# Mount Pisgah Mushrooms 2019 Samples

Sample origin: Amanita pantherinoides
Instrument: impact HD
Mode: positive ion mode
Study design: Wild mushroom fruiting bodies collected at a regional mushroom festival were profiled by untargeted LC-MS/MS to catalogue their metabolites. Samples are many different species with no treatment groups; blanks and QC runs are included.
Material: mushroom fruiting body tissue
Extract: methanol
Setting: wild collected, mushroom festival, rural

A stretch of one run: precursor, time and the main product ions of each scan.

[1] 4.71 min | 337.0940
Abundant, above 50% of base peak: 337.094. Less abundant, 15-50%: 335.208. Low abundance, below 15%: 79.022 81.039 98.978 107.059 109.073 119.058 121.075 123.091 128.010 133.074 136.905 147.095 159.095 172.930 192.937 210.949 224.218 228.962 239.979 292.258.

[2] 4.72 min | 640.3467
Abundant, above 50% of base peak: 337.263. Less abundant, 15-50%: 152.047 188.071 338.267 538.291 556.302. Low abundance, below 15%: 106.037 122.033 134.035 140.046 170.059 189.075 206.084 220.019 276.050 294.062 339.270 539.294 557.303 558.307 586.312 604.324.

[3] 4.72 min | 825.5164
Abundant, above 50% of base peak: 383.235 437.284 505.349 515.261. Less abundant, 15-50%: 184.052 229.128 277.202 337.095 351.242 381.253 384.237 423.267 424.274 438.287 506.354 545.380 559.398 627.461. Low abundance, below 15%: 155.084 516.260 560.399 628.464.

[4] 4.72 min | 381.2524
Abundant, above 50% of base peak: 381.252. Low abundance, below 15%: 91.024 95.056 102.027 105.041 123.051 133.079 135.092 139.088 147.091 165.103 171.094 175.092 184.053 187.127 199.126 203.161 209.095 253.181 268.253 285.168 319.221.

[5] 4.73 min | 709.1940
Abundant, above 50% of base peak: 131.024 381.254. Less abundant, 15-50%: 184.053 287.041 337.093 393.253. Low abundance, below 15%: 103.025 132.027 149.035 288.044 335.207 359.209 363.205 365.223 369.254 382.258 383.255 394.259 529.348 547.396 707.388 707.425.

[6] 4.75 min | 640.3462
Abundant, above 50% of base peak: 337.264. Less abundant, 15-50%: 188.072 338.268 538.292 556.302. Low abundance, below 15%: 122.033 140.046 147.020 152.046 170.060 206.084 220.021 294.061 294.265 301.095 312.279 333.193 339.270 539.291 557.304 586.312 604.323.

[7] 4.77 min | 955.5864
Abundant, above 50% of base peak: 337.264. Less abundant, 15-50%: 338.267 478.289. Low abundance, below 15%: 216.045 306.268 339.270 479.292.

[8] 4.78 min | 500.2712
Abundant, above 50% of base peak: 337.263. Less abundant, 15-50%: 120.939 163.986 338.269 457.227. Low abundance, below 15%: 95.055 109.072 123.091 161.112 175.129 184.053 194.983 236.133 240.082 240.217 321.228 337.194 359.246 361.265 458.233 498.374 500.274.

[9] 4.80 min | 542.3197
Abundant, above 50% of base peak: 146.958 337.264 483.244. Less abundant, 15-50%: 338.267 484.248 542.320. Low abundance, below 15%: 81.038 86.065 95.056 104.078 109.073 123.090 147.961 164.970 184.053 240.084 263.223 339.270 359.247 360.250 473.192 485.250.

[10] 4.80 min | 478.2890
Abundant, above 50% of base peak: 337.264. Less abundant, 15-50%: 338.268. Low abundance, below 15%: 81.038 93.039 95.056 104.077 107.058 109.073 114.026 121.073 123.091 133.076 135.093 147.092 161.111 163.125 172.998 184.053 263.224 306.267 337.193 339.271.

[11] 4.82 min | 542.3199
Abundant, above 50% of base peak: 146.958 337.264 483.245. Less abundant, 15-50%: 184.053 338.267 542.320. Low abundance, below 15%: 81.038 86.065 95.055 109.074 133.076 147.093 147.961 164.969 240.085 321.232 339.268 349.265 359.246 360.251 484.247 485.254.

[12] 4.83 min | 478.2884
Abundant, above 50% of base peak: 337.264. Less abundant, 15-50%: 306.267 338.267. Low abundance, below 15%: 81.038 93.040 95.056 98.955 107.057 109.073 121.074 123.091 133.076 135.091 147.093 154.987 163.126 172.999 216.045 245.211 263.222 307.270 339.270.

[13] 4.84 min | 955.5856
Abundant, above 50% of base peak: 337.263 478.289 520.336 542.320. Less abundant, 15-50%: 104.078 184.053 338.266 460.278 479.291 483.245 521.340 543.322. Low abundance, below 15%: 216.047 263.224 306.267 484.249 502.326 522.345 539.313 544.326 798.983 799.489.

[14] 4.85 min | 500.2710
Abundant, above 50% of base peak: 457.228. Less abundant, 15-50%: 168.058 184.052 236.134 337.265 439.218 458.231 498.376. Low abundance, below 15%: 109.072 120.939 194.984 268.250 296.252 308.251 321.234 337.196 338.264 377.258 497.282 497.314 498.293 500.277.

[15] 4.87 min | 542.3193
Abundant, above 50% of base peak: 483.244. Less abundant, 15-50%: 104.078 146.958 484.247 542.320. Low abundance, below 15%: 86.065 105.082 176.971 184.052 337.195 337.264 338.268 359.248 439.215 473.193 485.249 502.326.

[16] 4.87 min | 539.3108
Abundant, above 50% of base peak: 483.245. Less abundant, 15-50%: 104.078 484.248. Low abundance, below 15%: 86.065 105.081 146.958 184.054 240.083 337.196 337.264 338.268 359.246 439.216 473.194 502.325 503.330 509.775 510.276 539.311.

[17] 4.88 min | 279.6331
Abundant, above 50% of base peak: 184.053. Less abundant, 15-50%: 104.078 112.963 130.976. Low abundance, below 15%: 81.038 86.065 95.056 124.974 136.906 139.006 148.990 154.919 162.924 166.040 180.937 181.007 192.939 198.949 210.949 216.960 228.963 240.083.

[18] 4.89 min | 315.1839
Abundant, above 50% of base peak: 187.092. Less abundant, 15-50%: 199.093 213.109. Low abundance, below 15%: 117.042 129.044 131.060 143.061 145.040 147.057 157.042 159.093 171.059 171.095 172.064 173.074 188.095 200.097 209.115 227.126 251.165 269.175 315.184.

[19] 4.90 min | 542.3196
Abundant, above 50% of base peak: 483.243. Less abundant, 15-50%: 104.078 146.958 337.263 484.248 542.317. Low abundance, below 15%: 86.065 95.057 109.073 114.026 120.939 142.025 160.038 184.054 188.052 206.001 207.981 321.232 338.266 339.277 359.247 485.247.

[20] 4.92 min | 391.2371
Abundant, above 50% of base peak: 391.239. Low abundance, below 15%: 91.025 93.040 119.058 121.074 129.044 131.058 143.063 145.078 149.112 154.987 157.078 159.096 163.124 221.118 227.122 244.189 333.166 351.176 361.275 389.225 389.256.

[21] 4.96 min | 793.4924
Abundant, above 50% of base peak: 277.203 383.234 423.268 505.350 527.369 545.382. Less abundant, 15-50%: 184.052 229.127 259.190 269.160 333.193 351.243 384.237 424.270 437.285 465.294 497.283 499.300 506.352 523.360 546.384 627.465.

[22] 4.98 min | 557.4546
Abundant, above 50% of base peak: 557.454. Low abundance, below 15%: 95.055 105.041 119.058 121.074 133.076 145.078 147.093 158.022 161.110 163.126 175.127 187.130 189.145 265.201 279.219 303.220 317.236 331.253 375.317 387.317 539.444.

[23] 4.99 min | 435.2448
Abundant, above 50% of base peak: 337.263. Less abundant, 15-50%: 95.056 98.955 154.987 338.267. Low abundance, below 15%: 81.038 83.054 93.040 107.057 109.073 119.058 121.074 123.090 133.076 135.091 137.107 147.093 149.109 161.110 173.000 245.210 263.223.

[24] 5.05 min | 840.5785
Abundant, above 50% of base peak: 485.260 544.336. Less abundant, 15-50%: 146.958 545.339. Low abundance, below 15%: 86.065 184.053 339.279 340.283 361.263 486.264 487.267 542.321 546.342.

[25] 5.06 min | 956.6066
Abundant, above 50% of base peak: 184.053 522.353. Low abundance, below 15%: 185.056 186.057 504.342 520.337 523.356 524.360.

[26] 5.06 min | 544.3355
Abundant, above 50% of base peak: 146.957 339.279 485.260. Less abundant, 15-50%: 340.283 486.264 544.335. Low abundance, below 15%: 81.038 86.065 95.056 97.073 109.072 121.074 135.092 147.961 164.970 244.106 247.227 265.238 321.234 361.264 487.267 506.342.

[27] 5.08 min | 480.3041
Abundant, above 50% of base peak: 339.279. Less abundant, 15-50%: 340.282. Low abundance, below 15%: 81.038 83.054 95.055 97.071 98.955 107.057 109.072 121.074 135.091 149.109 154.987 173.000 216.046 247.227 265.237 308.283 309.287 341.285.

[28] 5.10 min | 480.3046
Abundant, above 50% of base peak: 339.279. Less abundant, 15-50%: 340.283. Low abundance, below 15%: 95.056 97.073 107.057 109.072 119.059 122.075 135.092 145.078 149.111 154.988 173.000 184.054 265.237 308.283 324.315 337.265 339.212 463.277 477.271 478.282.

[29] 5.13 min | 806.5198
Abundant, above 50% of base peak: 806.520. Low abundance, below 15%: 184.053 207.081 277.203 317.199 335.208 339.282 349.226 351.179 479.276 481.284 483.303 495.272 497.281 497.319 509.304 510.326 511.262 511.332 512.268 513.317 514.316.

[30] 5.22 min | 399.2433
Abundant, above 50% of base peak: 199.054. Less abundant, 15-50%: 98.955 101.066 124.974 142.986. Low abundance, below 15%: 83.054 95.056 109.072 116.967 119.057 121.075 133.077 166.029 198.055 200.057 225.069 243.083 299.150 300.155 337.196 351.173 366.258.

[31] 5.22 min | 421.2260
Abundant, above 50% of base peak: 321.133 421.226. Less abundant, 15-50%: 146.958 221.038. Low abundance, below 15%: 120.940 141.064 147.962 164.970 203.026 204.027 222.042 223.042 241.163 277.105 322.136 323.140 337.196 401.259.

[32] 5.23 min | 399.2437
Abundant, above 50% of base peak: 98.955 199.054. Less abundant, 15-50%: 83.055 101.066 124.973 142.985 166.027 299.151. Low abundance, below 15%: 95.057 97.070 123.090 136.906 147.093 152.047 184.051 198.058 243.080 270.264 351.178 366.256 367.260 383.207.

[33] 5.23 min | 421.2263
Abundant, above 50% of base peak: 146.958 321.132 421.226. Less abundant, 15-50%: 221.038. Low abundance, below 15%: 81.038 121.074 135.090 141.065 145.078 173.074 184.055 203.026 204.028 222.040 319.187 322.136 337.194 369.225 401.255 402.263 405.272 419.268.

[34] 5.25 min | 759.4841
Abundant, above 50% of base peak: 489.353. Less abundant, 15-50%: 229.127 261.207 277.203 317.197 465.292 490.356 511.374 543.403 544.406 609.354 611.467 612.470. Low abundance, below 15%: 109.072 155.083 243.195 317.237 351.244 466.296 467.307 512.379 529.384.

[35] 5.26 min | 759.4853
Abundant, above 50% of base peak: 489.354 611.468. Less abundant, 15-50%: 229.126 261.207 277.202 317.237 465.292 490.357 511.375 543.402 544.406 609.356 612.470. Low abundance, below 15%: 135.092 155.083 243.195 317.197 351.243 437.335 512.380 529.386 610.357.

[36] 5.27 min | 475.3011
Abundant, above 50% of base peak: 179.086. Less abundant, 15-50%: 161.074 215.125 233.138 236.133 303.219. Low abundance, below 15%: 69.036 83.053 125.106 133.076 137.035 149.109 153.068 173.111 177.070 180.089 189.071 197.114 207.084 216.129 285.208 304.223.

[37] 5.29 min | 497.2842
Abundant, above 50% of base peak: 128.045 174.055 236.133 497.284. Less abundant, 15-50%: 146.057 265.237 338.333 339.279 349.264 352.311 371.211. Low abundance, below 15%: 95.056 135.091 175.057 266.242 325.201 340.284 353.202 372.214 392.306 482.381 495.314.

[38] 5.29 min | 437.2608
Abundant, above 50% of base peak: 339.279. Less abundant, 15-50%: 98.954 154.987 340.282. Low abundance, below 15%: 81.038 83.054 93.040 95.056 97.072 107.057 109.073 111.053 121.074 123.090 135.092 149.109 163.126 173.000 247.227 265.238 337.263 341.287.

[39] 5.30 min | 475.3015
Abundant, above 50% of base peak: 236.134. Less abundant, 15-50%: 69.036 93.039 109.074 133.075 135.091 136.907 154.918 161.109 175.090 177.145 179.087 197.112 210.951 215.124 228.959 303.220 455.276 457.192 472.302 473.251 473.292.

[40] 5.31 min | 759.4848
Abundant, above 50% of base peak: 489.354. Less abundant, 15-50%: 229.127 261.207 277.203 490.357 511.375 543.402 609.353 611.467 612.470. Low abundance, below 15%: 109.073 135.092 149.109 155.084 184.054 243.196 317.237 351.243 512.378 529.388 544.405 610.361.

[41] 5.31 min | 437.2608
Abundant, above 50% of base peak: 339.279. Less abundant, 15-50%: 154.987 340.283. Low abundance, below 15%: 81.037 83.053 93.040 95.055 97.071 98.955 107.057 109.073 121.074 123.091 135.091 139.088 149.108 163.127 173.000 247.227 265.240 337.263 341.286.

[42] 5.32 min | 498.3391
Abundant, above 50% of base peak: 128.044 174.055. Less abundant, 15-50%: 146.057 236.133 265.238. Low abundance, below 15%: 82.034 95.056 109.073 110.031 121.075 129.047 135.092 146.020 175.058 266.243 276.119 321.231 339.278 392.309 481.291 482.379 495.302.

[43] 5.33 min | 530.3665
Abundant, above 50% of base peak: 128.044 174.055. Less abundant, 15-50%: 136.036 265.239 297.267 321.231. Low abundance, below 15%: 82.032 95.057 109.074 121.075 132.003 135.091 146.021 146.057 158.021 172.040 175.057 247.228 266.242 298.272 372.314 528.385.

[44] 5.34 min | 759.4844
Abundant, above 50% of base peak: 489.354. Less abundant, 15-50%: 229.127 261.207 277.202 490.357 511.375 543.403 611.466 612.471. Low abundance, below 15%: 109.073 149.108 155.083 184.053 243.195 317.237 351.244 423.267 467.308 491.361 512.380 544.406 609.354.

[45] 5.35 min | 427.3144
Abundant, above 50% of base peak: 133.076 145.077 157.078 159.094 173.075 191.086 197.111 199.130 209.114 211.129 227.126 267.160 285.172 381.307 409.305. Less abundant, 15-50%: 107.056 143.062 185.111 255.160 257.175 391.293 425.296.

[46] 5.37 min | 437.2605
Abundant, above 50% of base peak: 154.987 339.279. Less abundant, 15-50%: 98.955 265.238 340.283. Low abundance, below 15%: 81.038 83.054 93.040 95.056 97.071 107.057 109.073 121.074 123.091 135.092 149.109 151.123 163.128 173.000 247.226 266.242 337.264.

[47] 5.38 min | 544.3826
Abundant, above 50% of base peak: 132.003 142.062 188.072. Less abundant, 15-50%: 265.238 297.266. Low abundance, below 15%: 85.993 95.056 133.005 135.092 137.021 151.015 160.074 176.051 184.076 189.075 247.226 255.253 266.242 298.271 321.232 406.325 452.332.

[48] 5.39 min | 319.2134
Abundant, above 50% of base peak: 319.213. Less abundant, 15-50%: 119.057 145.076 159.095 221.098. Low abundance, below 15%: 93.040 95.056 107.057 108.997 109.074 121.075 131.059 133.073 135.091 147.058 157.079 161.076 171.091 175.093 188.974 191.161 243.195.

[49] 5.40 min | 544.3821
Abundant, above 50% of base peak: 132.004 142.062 188.072. Less abundant, 15-50%: 265.238 297.266. Low abundance, below 15%: 85.993 95.056 133.006 135.092 160.074 174.054 176.049 184.075 189.075 247.227 255.254 266.240 298.271 321.232 406.324 438.354 541.352.

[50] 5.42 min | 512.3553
Abundant, above 50% of base peak: 132.003 142.062 188.072 265.237. Low abundance, below 15%: 85.993 95.056 96.050 109.073 133.007 135.090 143.064 149.109 160.074 189.075 247.226 266.241 321.230 349.265 366.326 406.324 407.327 452.333.

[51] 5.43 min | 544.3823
Abundant, above 50% of base peak: 132.004 142.062 188.072. Less abundant, 15-50%: 265.238 297.266. Low abundance, below 15%: 85.992 95.056 109.072 160.075 174.055 176.049 189.075 207.192 239.220 247.225 255.253 266.242 298.269 321.231 406.325 438.353 541.344.

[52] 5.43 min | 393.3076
Abundant, above 50% of base peak: 235.131 249.149 250.155 251.163 375.296. Less abundant, 15-50%: 157.078 195.097 207.098 208.105 209.114 211.130 221.115 223.131 234.124 236.137 376.300. Low abundance, below 15%: 69.036 175.090 183.096 197.113 210.120 222.122.

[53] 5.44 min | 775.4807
Abundant, above 50% of base peak: 277.203 505.349 559.398. Less abundant, 15-50%: 179.122 351.244 481.290 483.303 491.369 506.354 560.399 627.463 628.468. Low abundance, below 15%: 135.091 151.088 161.110 184.053 259.192 278.207 295.213 319.215 545.413 629.474.

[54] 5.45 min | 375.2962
Abundant, above 50% of base peak: 235.131 249.148 250.154 375.296. Less abundant, 15-50%: 157.078 195.097 209.113 211.128 221.115 222.123 223.131 236.137 251.164. Low abundance, below 15%: 69.036 95.056 181.080 183.097 194.092 197.112 208.105 210.120 234.124.

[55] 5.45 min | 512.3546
Abundant, above 50% of base peak: 132.003. Less abundant, 15-50%: 142.061 188.071 265.238 349.264. Low abundance, below 15%: 85.993 95.056 114.027 121.073 133.007 142.026 143.064 160.037 160.074 189.074 266.242 321.231 350.270 366.327 406.325 407.325 509.317.

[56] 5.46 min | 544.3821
Abundant, above 50% of base peak: 132.004 188.072. Less abundant, 15-50%: 142.062 265.239 297.266. Low abundance, below 15%: 85.992 114.026 123.091 133.006 160.037 160.075 172.039 176.050 184.077 189.075 247.226 255.253 266.243 298.271 321.232 406.328 544.378.

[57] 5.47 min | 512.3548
Abundant, above 50% of base peak: 132.003. Less abundant, 15-50%: 142.062 188.071 265.237. Low abundance, below 15%: 85.993 95.054 96.051 109.074 121.073 133.007 149.108 160.074 189.076 266.242 321.234 322.234 349.263 352.347 406.323 407.327 469.323 509.307.

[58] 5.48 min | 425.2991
Abundant, above 50% of base peak: 109.072 157.076 172.040 173.074 185.075 199.129 200.035 227.126 239.127 253.143 366.290 379.291 407.288 425.297. Less abundant, 15-50%: 95.056 145.075 159.094 171.094 181.081 183.096 195.097 283.157.

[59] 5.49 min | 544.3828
Abundant, above 50% of base peak: 132.004 188.072. Less abundant, 15-50%: 142.062 265.238 297.266 321.231 541.368. Low abundance, below 15%: 81.038 85.992 109.072 130.040 133.006 160.074 174.057 176.049 189.072 247.225 255.251 266.243 298.271 322.232 542.372.

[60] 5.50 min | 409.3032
Abundant, above 50% of base peak: 131.060 133.075 143.061 145.077 147.092 157.078 159.094 183.096 185.112 195.098 197.113 199.128 209.114 223.130 237.147 363.294 391.292 409.302. Less abundant, 15-50%: 119.058 171.095 238.154 239.163.

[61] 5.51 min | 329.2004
Abundant, above 50% of base peak: 187.091. Less abundant, 15-50%: 171.059 213.109. Low abundance, below 15%: 117.043 129.043 131.061 145.041 147.056 149.073 157.042 159.094 171.095 172.062 188.095 199.092 209.113 214.113 226.118 227.126 228.128 269.176 329.201.

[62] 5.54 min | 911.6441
Abundant, above 50% of base peak: 439.261 457.252 467.309 479.307. Less abundant, 15-50%: 184.052 349.267 435.275 437.299 458.255 459.254 465.290 468.308 480.313 483.321 495.297 497.317 909.628. Low abundance, below 15%: 447.278 453.298 477.266 498.328 909.504.

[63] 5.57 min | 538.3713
Abundant, above 50% of base peak: 132.003 188.071. Less abundant, 15-50%: 142.061 291.257. Low abundance, below 15%: 85.992 95.019 95.056 97.072 121.074 135.092 143.065 160.074 184.051 189.076 273.241 292.259 321.228 411.244 432.339 433.343 535.324 536.327.
